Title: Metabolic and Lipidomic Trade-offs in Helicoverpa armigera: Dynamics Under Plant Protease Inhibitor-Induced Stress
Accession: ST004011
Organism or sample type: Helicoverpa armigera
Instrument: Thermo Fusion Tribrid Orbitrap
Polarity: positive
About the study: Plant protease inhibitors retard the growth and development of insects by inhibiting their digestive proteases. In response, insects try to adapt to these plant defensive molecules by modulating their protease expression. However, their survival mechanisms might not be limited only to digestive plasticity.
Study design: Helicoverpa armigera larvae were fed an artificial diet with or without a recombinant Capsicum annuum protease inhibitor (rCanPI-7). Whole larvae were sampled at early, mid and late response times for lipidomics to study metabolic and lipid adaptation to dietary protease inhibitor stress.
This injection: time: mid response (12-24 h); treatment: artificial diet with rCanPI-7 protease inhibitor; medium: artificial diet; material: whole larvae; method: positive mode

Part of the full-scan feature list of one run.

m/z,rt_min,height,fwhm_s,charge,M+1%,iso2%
1050.845,13.52,3.0e5,11,1,83,-
985.710,13.52,2.8e5,11,-,-,-
228.190,13.52,2.6e5,11,-,-,-
926.781,13.52,2.3e5,17,1,92,-
953.793,13.52,2.0e5,13,1,85,-
228.441,13.52,1.6e5,9,-,-,-
938.782,13.52,9.4e4,13,-,-,-
886.802,13.52,8.4e4,13,-,-,-
680.656,13.52,7.0e4,17,-,-,-
940.800,13.56,7.2e5,13,-,-,-
689.570,13.56,4.7e5,13,1,54,-
907.681,13.56,2.7e5,15,-,-,-
822.719,13.56,2.2e5,17,1,80,-
652.625,13.56,2.1e5,9,-,-,-
812.678,13.56,2.0e5,11,-,-,-
740.678,13.56,1.7e5,7,-,-,-
467.302,13.56,1.6e5,73,-,-,-
769.612,13.56,1.4e5,11,-,-,-
829.680,13.56,1.4e5,19,-,-,-
858.756,13.56,1.3e5,22,1,72,-
635.598,13.56,1.2e5,9,-,-,-
577.367,13.56,1.2e5,59,-,-,-
921.001,13.56,1.1e5,9,-,-,-
832.739,13.56,1.1e5,13,-,-,-
365.106,13.56,1.1e5,67,-,-,-
966.784,13.56,1.0e5,30,-,-,-
429.089,13.56,7.9e4,13,-,-,-
465.143,13.56,5.6e4,19,-,-,-
721.579,13.59,3.5e5,9,1,38,-
810.719,13.59,2.4e5,19,1,42,-
650.646,13.59,1.7e5,9,-,-,-
866.771,13.59,1.3e5,15,-,-,-
584.562,13.59,8.1e4,7,-,-,-
600.469,13.59,5.0e4,17,-,-,-
710.630,13.62,7.6e5,17,1,51,-
736.646,13.62,5.3e5,15,1,42,-
715.586,13.62,1.4e5,9,-,-,-
829.729,13.62,7.8e4,11,-,-,-
741.601,13.62,6.1e4,7,-,-,-
281.248,13.62,5.8e4,17,-,-,-
